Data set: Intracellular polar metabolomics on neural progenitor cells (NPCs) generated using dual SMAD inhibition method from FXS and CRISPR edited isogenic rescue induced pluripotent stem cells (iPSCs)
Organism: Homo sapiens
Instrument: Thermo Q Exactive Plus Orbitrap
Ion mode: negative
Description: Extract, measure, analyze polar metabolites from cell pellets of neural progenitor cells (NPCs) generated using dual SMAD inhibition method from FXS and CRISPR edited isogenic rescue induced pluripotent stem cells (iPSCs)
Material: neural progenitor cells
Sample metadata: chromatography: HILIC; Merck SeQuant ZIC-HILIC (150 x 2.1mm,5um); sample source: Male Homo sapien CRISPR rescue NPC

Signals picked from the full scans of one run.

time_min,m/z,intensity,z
4.24,107.037,1.6e5,-
4.24,79.029,1.4e5,-
4.24,218.068,1.2e5,-
4.24,155.045,1.1e5,-
4.24,136.014,1.1e5,-
4.24,115.050,1.1e5,-
4.24,168.049,9.5e4,-
4.24,133.997,9.0e4,-
4.29,134.041,3.0e5,-
4.29,191.019,1.4e5,-
4.29,360.072,1.0e5,1
4.29,139.003,9.2e4,-
4.31,179.034,1.5e5,-
4.31,93.977,1.1e5,-
4.31,192.066,1.1e5,-
4.34,110.975,9.5e5,-
4.34,189.078,7.3e5,-
4.34,116.024,5.2e5,-
4.34,135.055,4.4e5,-
4.34,94.003,4.1e5,-
4.34,133.059,3.6e5,-
4.34,228.089,3.5e5,-
4.34,156.056,3.5e5,-
4.34,174.066,3.4e5,-
4.34,169.051,3.1e5,-
4.34,155.035,2.8e5,-
4.34,239.105,2.6e5,-
4.34,142.040,2.6e5,-
4.34,224.094,2.3e5,-
4.34,182.046,2.2e5,-
4.34,110.043,2.2e5,-
4.34,226.073,2.0e5,-
4.34,162.030,2.0e5,-
4.34,147.030,1.9e5,-
4.34,170.046,1.8e5,-
4.34,178.061,1.8e5,-
4.34,95.060,1.8e5,-
4.34,215.094,1.6e5,-
4.34,140.045,1.6e5,-
4.34,213.078,1.5e5,-
